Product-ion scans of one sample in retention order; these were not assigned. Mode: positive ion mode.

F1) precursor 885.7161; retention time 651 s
mz <- c(181.0507, 240.0575, 317.2093, 335.2200, 377.2656, 436.2787, 449.2831, 450.2865, 461.3592, 462.3618, 489.3505, 491.3371, 573.4857, 611.4565, 629.4720, 630.4813, 632.5061, 645.5074, 658.5159, 745.5943, 746.6045, 755.5735, 797.6202, 798.6309, 867.7018, 868.7095, 869.7337, 885.7208)
intensity <- c(16, 26, 17, 38, 31, 22, 38, 14, 84, 25, 15, 15, 22, 20, 28, 15, 18, 22, 16, 30, 26, 18, 81, 44, 43, 32, 17, 100)

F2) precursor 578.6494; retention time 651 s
mz <- c(119.0908, 123.1096, 207.2119, 267.2646, 268.2999, 269.3032, 270.3167, 271.3290, 282.2775, 282.3170, 284.3275, 295.3035, 296.3062, 296.3359, 297.3233, 300.3242, 301.3396, 323.3389, 324.3225, 324.3582, 325.3758, 326.3775, 327.3854, 340.3906, 352.3996, 562.6257, 576.5392, 576.6500)
intensity <- c(16, 17, 16, 34, 31, 25, 51, 18, 23, 27, 50, 84, 20, 27, 18, 100, 26, 18, 16, 55, 28, 23, 22, 19, 33, 45, 17, 47)

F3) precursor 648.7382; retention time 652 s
mz <- c(185.0187, 268.3053, 338.3732, 340.3917, 352.3671, 560.5192, 635.0014, 646.7186, 646.7789, 648.7355)
intensity <- c(6, 7, 4, 4, 8, 4, 5, 16, 5, 100)

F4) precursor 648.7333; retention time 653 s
mz <- c(160.1737, 256.2685, 282.2641, 366.9926, 433.2910, 646.7206, 648.7356)
intensity <- c(4, 5, 5, 5, 4, 10, 100)

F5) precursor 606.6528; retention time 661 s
mz <- c(179.1773, 267.2690, 270.3214, 280.3008, 284.3055, 285.3062, 295.2964, 296.3336, 300.3266, 323.3250, 324.3246, 325.3391, 328.3463, 338.3793, 352.3908, 499.5794, 590.6584, 591.6679, 604.6613, 606.6534)
intensity <- c(2, 6, 2, 2, 5, 4, 2, 4, 5, 6, 3, 2, 3, 2, 8, 2, 2, 2, 4, 100)

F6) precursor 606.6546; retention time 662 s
mz <- c(98.1049, 109.1039, 123.1224, 241.2333, 267.2668, 268.2664, 282.3147, 284.2934, 284.3288, 296.3261, 298.3448, 300.3188, 310.3574, 323.3238, 324.3333, 328.3827, 338.3744, 341.3984, 352.3866, 353.3368, 353.4118, 370.3662, 466.8312, 536.5750, 547.6563, 591.6824, 604.6338, 606.6535)
intensity <- c(2, 2, 2, 2, 6, 3, 4, 4, 3, 5, 2, 3, 2, 2, 2, 2, 3, 2, 6, 2, 2, 2, 2, 2, 2, 3, 4, 100)

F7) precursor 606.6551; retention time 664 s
mz <- c(242.2568, 267.2688, 284.3340, 296.3326, 299.0600, 299.3426, 300.3296, 301.3182, 312.3690, 323.3284, 326.3745, 327.4044, 328.3413, 338.3700, 340.4001, 352.3905, 354.3738, 356.3975, 370.3721, 588.6083, 590.5728, 604.6346, 606.6521)
intensity <- c(2, 6, 3, 8, 2, 2, 2, 3, 2, 4, 2, 2, 3, 4, 3, 6, 2, 3, 2, 2, 2, 4, 100)

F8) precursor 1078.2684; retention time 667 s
mz <- c(167.0542, 225.0578, 239.0971, 286.0126, 298.0827, 299.0668, 300.0667, 301.0628, 355.0677, 356.0690, 357.0673, 358.0597, 359.0237, 360.0238, 361.0241, 371.0990, 372.0990, 373.0930, 374.0918, 375.0756, 415.0516, 429.0905, 430.0842, 431.0886, 445.1128, 447.1207, 449.1022, 1078.2704)
intensity <- c(8, 16, 15, 8, 11, 31, 21, 14, 70, 49, 81, 11, 22, 19, 26, 54, 15, 34, 30, 14, 8, 26, 27, 17, 13, 14, 10, 100)

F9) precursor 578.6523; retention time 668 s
mz <- c(111.1226, 122.1083, 221.2228, 223.0642, 256.2651, 267.2649, 268.2833, 270.3145, 277.1561, 282.3199, 284.3462, 296.2972, 296.3301, 300.3260, 312.3605, 323.3319, 325.3679, 326.4016, 327.3717, 328.3573, 338.3913, 352.3917, 353.3438, 426.4145, 562.6183, 563.6235, 576.6357, 578.6563)
intensity <- c(5, 4, 3, 3, 6, 4, 4, 8, 4, 11, 6, 4, 24, 8, 5, 4, 4, 4, 5, 3, 6, 8, 3, 3, 4, 4, 7, 100)

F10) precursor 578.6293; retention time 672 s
mz <- c(254.2841, 268.2589, 268.2945, 270.3154, 279.2483, 282.3078, 284.3330, 295.2965, 296.3334, 300.3301, 311.3180, 313.3705, 324.3586, 325.3664, 326.3768, 331.1805, 353.3922, 427.4729, 576.6396)
intensity <- c(18, 19, 34, 28, 16, 43, 28, 19, 26, 100, 22, 15, 33, 18, 44, 16, 20, 25, 71)

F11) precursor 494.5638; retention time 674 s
mz <- c(118.1261, 171.1301, 176.9856, 216.2433, 240.2745, 242.2847, 243.2893, 253.1441, 263.1648, 268.2967, 272.2981, 282.3170, 284.3410, 300.3264, 301.3283, 338.3752, 340.3925, 492.5122, 494.5621)
intensity <- c(3, 2, 3, 4, 5, 4, 4, 2, 2, 4, 2, 11, 3, 55, 7, 3, 2, 2, 100)

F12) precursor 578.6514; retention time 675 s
mz <- c(195.1008, 228.1345, 238.2604, 239.2332, 256.2674, 267.2408, 267.2695, 268.3028, 269.3126, 270.3169, 272.2782, 282.3200, 284.3270, 295.2932, 296.3235, 297.3290, 300.3271, 314.3018, 324.3597, 324.3824, 352.3888, 356.4031, 426.4657, 562.6187, 576.3646, 576.5594, 576.6409, 578.6548)
intensity <- c(5, 4, 3, 7, 4, 3, 6, 7, 4, 10, 4, 4, 7, 7, 5, 4, 17, 3, 5, 6, 8, 5, 4, 11, 4, 6, 22, 100)

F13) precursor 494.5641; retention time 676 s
mz <- c(132.1482, 198.2266, 212.2368, 225.0900, 240.2664, 242.2873, 268.3037, 282.3135, 284.3357, 300.3249, 301.3387, 319.8030, 356.3904, 491.2696, 492.5430, 494.5639)
intensity <- c(3, 4, 2, 3, 7, 3, 2, 13, 3, 41, 5, 2, 2, 2, 3, 100)

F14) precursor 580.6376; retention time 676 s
mz <- c(98.1003, 254.2896, 268.2964, 272.2582, 282.3167, 284.3371, 285.3384, 295.3039, 296.3239, 300.3294, 301.3273, 303.3152, 324.3596, 326.3420, 326.3918, 352.3976, 356.3873, 377.2223, 527.4548, 535.6088, 562.6386, 564.6266, 578.6367, 580.6353)
intensity <- c(4, 6, 11, 4, 8, 4, 9, 6, 23, 21, 9, 4, 14, 5, 5, 7, 6, 4, 12, 4, 9, 4, 100, 90)

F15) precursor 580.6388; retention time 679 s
mz <- c(97.1067, 250.2565, 262.1862, 267.2678, 268.3018, 272.2956, 282.2752, 283.3142, 284.3317, 286.3050, 295.2965, 296.3312, 297.3323, 298.3233, 299.3172, 300.3250, 301.3346, 324.3615, 327.3800, 352.3953, 353.3921, 424.4537, 492.5435, 562.5901, 562.6183, 577.6368, 578.6548, 580.6367)
intensity <- c(6, 4, 4, 11, 8, 7, 4, 5, 10, 3, 5, 18, 4, 4, 4, 25, 7, 11, 4, 4, 5, 3, 3, 4, 4, 3, 100, 53)

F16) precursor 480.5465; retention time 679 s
mz <- c(133.9818, 142.1655, 172.2053, 184.2024, 212.2306, 256.1759, 282.3097, 283.3207, 284.3340, 300.3474, 356.3907, 357.3833, 480.5473)
intensity <- c(3, 3, 3, 3, 4, 3, 3, 3, 5, 3, 21, 5, 100)

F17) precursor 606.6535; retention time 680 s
mz <- c(95.0891, 123.1212, 267.2708, 268.2964, 282.3125, 284.2917, 284.3274, 285.2959, 296.3289, 297.3327, 298.3107, 300.3246, 310.3477, 322.3549, 323.3303, 324.3382, 326.3811, 328.3576, 340.3958, 352.3912, 353.3936, 356.3704, 589.5949, 590.6522, 603.4062, 604.6379, 605.0596, 606.6526)
intensity <- c(1, 1, 7, 1, 2, 8, 5, 3, 7, 1, 2, 2, 1, 1, 7, 1, 1, 3, 2, 6, 3, 1, 2, 5, 1, 4, 1, 100)

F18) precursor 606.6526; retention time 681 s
mz <- c(97.1076, 142.0988, 267.2679, 268.2248, 268.2701, 282.3128, 284.2971, 284.3317, 296.3297, 297.3403, 298.3096, 300.3290, 323.3263, 324.3337, 324.3569, 326.3766, 338.3801, 340.4031, 352.3868, 353.4020, 354.3620, 356.3881, 359.0411, 586.5390, 590.6655, 591.6648, 604.6412, 606.6518)
intensity <- c(2, 1, 5, 1, 3, 1, 5, 3, 6, 3, 2, 3, 4, 1, 2, 2, 1, 3, 5, 2, 2, 1, 1, 1, 3, 2, 4, 100)

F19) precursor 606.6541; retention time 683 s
mz <- c(125.1342, 155.1242, 267.2674, 268.2781, 270.3136, 282.2813, 284.2968, 285.3040, 285.3307, 296.3271, 297.3315, 298.3086, 298.3379, 300.3213, 308.3281, 323.3283, 324.3427, 325.3373, 326.3914, 340.3914, 352.3563, 352.3936, 354.3738, 590.6677, 591.6481, 603.4304, 604.6292, 606.6521)
intensity <- c(3, 1, 8, 1, 1, 2, 6, 2, 1, 8, 1, 1, 1, 3, 1, 4, 2, 1, 1, 3, 2, 8, 3, 2, 2, 1, 5, 100)

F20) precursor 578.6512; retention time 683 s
mz <- c(111.1092, 233.1232, 239.2396, 267.2576, 268.3002, 270.3174, 271.3214, 282.3159, 283.3205, 285.3090, 295.3017, 296.2953, 296.3299, 300.3258, 310.3469, 313.3588, 314.0042, 323.3337, 324.3571, 324.3932, 326.3763, 339.4051, 352.3956, 560.6083, 562.6263, 576.4133, 576.6495, 578.6583)
intensity <- c(3, 3, 5, 5, 4, 8, 5, 5, 4, 3, 4, 5, 12, 32, 3, 4, 3, 6, 10, 3, 8, 3, 4, 3, 4, 3, 9, 100)

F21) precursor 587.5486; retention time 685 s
mz <- c(587.3842, 587.4554, 587.5506)
intensity <- c(2, 2, 100)

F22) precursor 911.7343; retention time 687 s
mz <- c(247.1278, 317.2076, 335.2193, 377.2616, 461.3599, 505.3549, 541.3921, 546.3880, 559.3939, 560.3972, 567.4030, 577.5215, 599.4895, 655.4936, 658.5267, 741.6042, 742.6024, 771.6034, 781.5884, 781.6197, 782.6506, 783.6163, 823.6442, 824.6495, 825.6434, 893.7235, 894.7402, 911.7352)
intensity <- c(20, 12, 42, 10, 20, 12, 11, 9, 12, 16, 10, 12, 15, 12, 12, 10, 12, 18, 10, 12, 12, 13, 100, 72, 10, 41, 18, 63)

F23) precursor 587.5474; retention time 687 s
mz <- c(97.1025, 123.0464, 165.1299, 249.1547, 265.2462, 277.1843, 280.2765, 284.3297, 296.3394, 323.3530, 332.3217, 338.3702, 340.3987, 351.2536, 558.0170, 585.4838, 587.5462)
intensity <- c(2, 2, 2, 2, 1, 2, 1, 2, 3, 1, 2, 2, 2, 2, 1, 2, 100)

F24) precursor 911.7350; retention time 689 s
mz <- c(195.0629, 247.1316, 317.2116, 335.2194, 377.2667, 449.2872, 461.3601, 505.3515, 541.3829, 599.4992, 629.4783, 637.4839, 655.4958, 656.4909, 657.5045, 658.5145, 671.5244, 741.5999, 742.5979, 782.6235, 783.6108, 823.6417, 824.6475, 825.6542, 893.7250, 894.7188, 895.7228, 911.7317)
intensity <- c(10, 11, 27, 55, 13, 11, 16, 12, 13, 13, 13, 10, 18, 10, 11, 15, 20, 15, 12, 17, 20, 100, 65, 19, 45, 17, 13, 65)

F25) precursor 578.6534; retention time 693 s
mz <- c(111.0963, 254.2667, 265.2549, 267.2780, 268.2699, 268.2965, 269.3026, 270.3170, 282.3074, 283.3249, 285.3323, 296.3282, 297.3321, 300.3281, 308.3354, 312.3618, 323.3364, 324.3577, 326.3798, 338.3727, 352.3883, 353.3827, 562.6226, 563.6277, 575.3953, 576.6402, 578.6558)
intensity <- c(5, 4, 3, 8, 5, 7, 4, 8, 6, 3, 5, 9, 5, 20, 4, 6, 6, 13, 5, 6, 15, 4, 5, 6, 4, 13, 100)

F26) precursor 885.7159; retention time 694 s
mz <- c(207.1045, 479.3607, 501.3546, 551.5123, 573.3749, 573.4874, 615.4268, 629.4709, 645.5283, 687.5550, 757.5950, 758.6028, 759.6001, 867.6953, 885.7153)
intensity <- c(7, 4, 8, 3, 7, 6, 3, 6, 3, 3, 100, 54, 21, 3, 9)

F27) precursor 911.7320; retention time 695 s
mz <- c(317.2071, 335.2207, 377.2696, 449.2934, 527.4019, 533.3642, 577.5181, 599.5056, 611.4719, 629.4615, 655.4969, 659.5233, 671.5114, 714.5628, 741.5955, 742.6058, 771.6104, 772.6206, 780.6094, 781.6219, 782.6448, 783.6168, 784.6101, 799.6552, 823.6411, 824.6505, 893.7230, 894.7451)
intensity <- c(14, 15, 17, 12, 11, 12, 11, 12, 18, 14, 12, 11, 15, 12, 13, 16, 18, 13, 13, 20, 42, 74, 41, 11, 100, 56, 30, 14)

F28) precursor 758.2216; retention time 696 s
mz <- c(167.0578, 168.0556, 225.0455, 239.0931, 240.0958, 281.0533, 285.0076, 299.0612, 300.0623, 301.0595, 303.0237, 341.0124, 341.0399, 344.9792, 345.9746, 355.0684, 357.0689, 359.0263, 360.0276, 361.0231, 415.0366, 416.0404, 417.0258, 419.0037, 429.0833, 430.0920, 431.0761, 503.1114)
intensity <- c(39, 5, 31, 46, 15, 17, 6, 100, 31, 15, 4, 6, 4, 8, 6, 28, 8, 45, 16, 14, 14, 14, 8, 7, 19, 4, 5, 9)

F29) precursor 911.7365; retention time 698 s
mz <- c(181.0477, 207.1050, 335.2198, 403.2728, 447.3521, 475.3079, 501.3570, 502.3603, 577.5317, 599.5081, 613.4204, 615.5016, 627.4207, 629.4675, 671.5202, 672.5286, 754.6110, 781.6301, 782.6452, 783.6143, 784.6145, 785.6078, 785.6448, 823.6483, 824.6387, 825.6801, 893.7322, 911.7421)
intensity <- c(8, 8, 15, 14, 14, 10, 19, 9, 10, 13, 7, 7, 7, 8, 9, 13, 8, 21, 34, 100, 51, 8, 12, 26, 13, 8, 18, 25)

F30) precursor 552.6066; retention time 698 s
mz <- c(109.1113, 203.0987, 212.2019, 239.2310, 250.9839, 267.2633, 268.2705, 272.2976, 277.1622, 282.3093, 284.3345, 285.3345, 296.3288, 297.3315, 300.3214, 324.3459, 338.3763, 339.3900, 352.3972, 356.3844, 357.3922, 448.4894, 534.5955, 550.6243, 552.6026)
intensity <- c(4, 3, 3, 3, 3, 24, 10, 6, 4, 4, 6, 3, 67, 19, 7, 3, 6, 3, 4, 90, 22, 3, 8, 88, 100)

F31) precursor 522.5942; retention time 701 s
mz <- c(110.0810, 128.9581, 239.2297, 255.2879, 267.2653, 268.2988, 270.3142, 273.2952, 282.3091, 286.3058, 296.3402, 338.3865, 340.3917, 439.8352, 520.5866, 522.5941)
intensity <- c(2, 2, 1, 2, 4, 12, 3, 1, 2, 2, 4, 1, 2, 2, 4, 100)

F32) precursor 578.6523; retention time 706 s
mz <- c(95.0909, 121.1032, 140.1467, 239.2470, 267.2652, 268.3013, 270.3199, 282.3185, 295.2747, 296.3294, 297.3310, 300.3271, 301.3367, 310.3440, 323.3286, 324.3631, 325.3787, 326.3784, 327.3508, 327.3796, 336.3301, 426.4696, 427.4757, 562.6260, 576.4225, 576.5668, 576.6466, 578.6571)
intensity <- c(3, 2, 2, 2, 8, 6, 11, 7, 2, 13, 4, 21, 4, 3, 5, 6, 4, 11, 3, 6, 3, 2, 5, 6, 5, 2, 20, 100)

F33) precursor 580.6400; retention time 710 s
mz <- c(109.1071, 141.1671, 239.2377, 267.2720, 268.2712, 270.3165, 272.2910, 282.2793, 282.3086, 284.3232, 295.3004, 296.3263, 297.3290, 300.3245, 301.3284, 323.3326, 324.3569, 325.3726, 326.3298, 340.3911, 352.4014, 356.3852, 395.1499, 562.6241, 577.6504, 578.5241, 578.6576, 580.6344)
intensity <- c(4, 4, 5, 7, 4, 8, 4, 5, 6, 4, 6, 12, 4, 34, 7, 5, 6, 4, 4, 6, 9, 6, 3, 4, 4, 4, 100, 85)

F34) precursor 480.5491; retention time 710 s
mz <- c(150.1360, 169.0007, 228.2761, 229.2739, 256.3000, 284.2995, 296.3324, 307.1476, 311.1455, 312.3365, 312.3589, 328.3630, 350.1835, 356.3295, 356.3894, 358.3905, 361.2646, 395.4423, 478.5264, 480.5484)
intensity <- c(3, 3, 5, 5, 6, 3, 5, 3, 3, 4, 3, 5, 3, 3, 13, 3, 3, 3, 5, 100)

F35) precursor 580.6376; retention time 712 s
mz <- c(117.9691, 141.1344, 239.2359, 267.2665, 268.2950, 269.3011, 280.2999, 282.3185, 284.3381, 295.2988, 296.3326, 300.3246, 301.3273, 324.3636, 325.3652, 326.3824, 338.3748, 340.3937, 352.3838, 562.6269, 578.6567, 580.6368)
intensity <- c(3, 3, 7, 7, 9, 3, 4, 12, 3, 7, 12, 30, 5, 10, 4, 7, 4, 4, 9, 9, 100, 60)

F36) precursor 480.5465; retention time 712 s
mz <- c(149.0700, 186.0050, 189.0134, 201.0601, 213.1178, 217.1277, 242.2469, 251.0950, 256.3076, 257.3119, 268.3315, 272.3034, 310.3514, 328.3557, 329.3614, 338.3708, 356.3860, 394.4322, 480.5486)
intensity <- c(2, 3, 4, 2, 3, 2, 2, 2, 4, 3, 2, 2, 5, 17, 5, 5, 12, 2, 100)

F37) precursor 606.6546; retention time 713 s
mz <- c(109.1091, 126.1377, 142.1295, 156.1786, 255.1155, 267.2708, 282.3135, 296.3350, 298.3111, 298.3568, 300.3191, 323.3317, 324.3378, 326.3768, 328.3448, 338.3744, 339.3816, 340.3942, 352.3950, 354.3736, 392.9018, 499.2199, 590.6463, 604.6690, 606.6569)
intensity <- c(1, 1, 1, 1, 2, 6, 3, 10, 3, 2, 2, 6, 2, 2, 2, 2, 1, 2, 6, 1, 1, 1, 2, 3, 100)

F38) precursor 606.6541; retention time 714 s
mz <- c(109.1087, 254.2816, 265.1809, 267.2667, 282.3187, 284.2618, 284.3350, 295.2951, 296.3296, 297.3356, 298.3406, 310.3407, 312.3530, 323.3230, 326.3741, 328.3588, 338.3783, 352.3891, 354.3438, 356.3833, 412.4465, 435.2173, 520.5746, 559.9870, 590.6599, 591.6088, 604.6625, 606.6519)
intensity <- c(1, 1, 1, 8, 3, 1, 2, 1, 7, 2, 1, 1, 1, 3, 1, 3, 1, 5, 1, 1, 1, 1, 1, 1, 2, 1, 4, 100)

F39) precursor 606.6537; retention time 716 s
mz <- c(240.2118, 267.2679, 268.2674, 269.2730, 280.2924, 282.3190, 284.3336, 285.3378, 294.3115, 296.3297, 297.3365, 298.3064, 298.3520, 323.3269, 324.3232, 324.3571, 326.3737, 338.3761, 340.3884, 349.2032, 352.3949, 353.4052, 354.3774, 590.6583, 591.6456, 604.6417, 604.6707, 606.6541)
intensity <- c(1, 5, 2, 1, 2, 2, 1, 1, 2, 9, 1, 4, 1, 5, 2, 1, 2, 2, 3, 1, 4, 1, 2, 3, 1, 3, 3, 100)

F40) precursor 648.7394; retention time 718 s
mz <- c(107.9706, 149.1344, 224.2401, 247.1336, 300.3245, 310.3424, 326.3763, 328.3598, 338.3735, 340.3941, 341.3278, 438.4889, 632.6729, 646.7220, 648.7361)
intensity <- c(3, 4, 4, 4, 3, 4, 4, 6, 3, 5, 3, 3, 3, 10, 100)

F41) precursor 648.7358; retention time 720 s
mz <- c(152.1511, 282.3141, 324.3268, 326.3293, 326.3717, 328.3192, 328.3615, 340.4014, 370.3672, 537.6498, 621.6879, 632.6854, 646.5464, 646.7241, 648.7359)
intensity <- c(3, 3, 5, 3, 3, 2, 3, 5, 2, 4, 3, 3, 5, 10, 100)

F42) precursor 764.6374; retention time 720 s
mz <- c(101.0759, 102.0598, 102.1357, 197.2262, 236.1482, 254.2549, 281.0970, 292.1531, 418.9854, 437.1830, 459.9966, 485.3999, 498.3680, 500.3872, 502.4052, 503.4177, 504.4118, 673.5354, 674.5504, 675.5421, 760.5927, 761.6232, 762.6218, 762.8285, 764.6400)
intensity <- c(5, 5, 6, 7, 18, 5, 7, 6, 5, 6, 6, 7, 24, 27, 37, 8, 6, 7, 23, 10, 10, 5, 15, 6, 100)

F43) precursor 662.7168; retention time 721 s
mz <- c(95.0937, 111.1198, 140.1434, 142.1605, 178.0971, 213.0323, 267.2899, 300.3268, 301.3314, 310.3341, 311.2827, 312.3759, 319.3465, 325.3247, 338.3758, 341.3630, 352.3401, 352.3906, 382.4352, 495.2626, 607.4282, 644.6562, 660.7012, 662.7170)
intensity <- c(10, 6, 5, 5, 5, 5, 7, 7, 5, 6, 6, 6, 6, 5, 12, 5, 5, 11, 5, 9, 6, 7, 7, 100)

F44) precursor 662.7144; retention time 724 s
mz <- c(97.1077, 267.2731, 282.3121, 300.3293, 323.1036, 323.3392, 338.3716, 341.3898, 352.3936, 353.3878, 378.3979, 405.2832, 407.3964, 588.3720, 636.0320, 660.6592, 662.7130)
intensity <- c(6, 5, 8, 13, 7, 10, 6, 6, 6, 5, 5, 6, 5, 5, 5, 6, 100)

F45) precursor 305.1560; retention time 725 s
mz <- c(135.0811, 145.1003, 303.1369, 305.1578)
intensity <- c(5, 5, 8, 100)

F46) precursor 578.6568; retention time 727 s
mz <- c(267.2696, 268.3016, 270.3138, 271.3172, 282.2674, 282.3167, 284.3341, 295.3001, 296.3303, 297.3377, 299.3473, 300.3266, 301.3285, 323.3303, 324.3302, 324.3629, 325.3352, 325.3704, 326.3801, 328.3618, 338.3738, 340.3990, 352.3941, 393.9881, 562.6340, 563.6450, 576.6337, 578.6530)
intensity <- c(6, 10, 5, 4, 2, 8, 13, 7, 15, 3, 2, 12, 3, 4, 3, 15, 2, 4, 7, 3, 3, 4, 6, 2, 4, 3, 13, 100)

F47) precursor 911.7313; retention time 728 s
mz <- c(207.1004, 377.1540, 501.3483, 502.3535, 527.3712, 573.3777, 577.5113, 599.5047, 600.5045, 629.4323, 782.5959, 783.6105, 784.6138, 785.6205, 786.6111, 911.7241)
intensity <- c(9, 5, 6, 4, 12, 3, 4, 5, 3, 4, 4, 100, 56, 14, 4, 9)

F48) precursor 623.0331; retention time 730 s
mz <- c(188.0085, 204.9752, 269.9352, 287.9484, 289.9433, 291.9330, 331.9525, 351.9564, 353.9500, 371.9694, 393.9697, 413.9744, 414.9838, 415.9714, 455.9896, 457.9840, 475.9908, 477.9914, 478.9842, 540.0062, 541.0119, 558.0182, 602.0133, 604.6376, 620.7062, 623.0319)
intensity <- c(3, 4, 5, 6, 7, 5, 9, 6, 5, 5, 24, 16, 3, 15, 20, 5, 22, 41, 4, 72, 13, 28, 3, 5, 76, 100)

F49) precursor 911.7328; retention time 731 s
mz <- c(207.1003, 286.9880, 501.3567, 505.3773, 527.3654, 528.3760, 599.5032, 629.4387, 714.5702, 782.6027, 783.6140, 784.6156, 785.6199, 911.7431)
intensity <- c(7, 11, 8, 3, 11, 5, 7, 4, 3, 5, 100, 56, 20, 8)

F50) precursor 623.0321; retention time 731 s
mz <- c(125.9966, 269.9328, 274.9281, 287.9478, 289.9429, 291.9384, 309.9577, 311.9453, 329.9538, 331.9545, 333.9432, 349.9650, 351.9606, 352.9456, 353.9515, 373.9636, 393.9713, 413.9753, 415.9738, 455.9886, 457.9835, 475.9953, 477.9908, 540.0059, 541.0085, 558.0176, 620.7065, 623.0339)
intensity <- c(4, 4, 4, 5, 6, 8, 4, 5, 5, 15, 6, 4, 8, 4, 7, 6, 19, 16, 19, 17, 11, 24, 36, 97, 9, 31, 51, 100)

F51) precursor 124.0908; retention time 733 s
mz <- c(106.0714, 107.0652, 109.0744, 122.0988, 124.0909)
intensity <- c(5, 13, 2, 6, 100)

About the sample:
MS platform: maXis
Run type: blank
Title: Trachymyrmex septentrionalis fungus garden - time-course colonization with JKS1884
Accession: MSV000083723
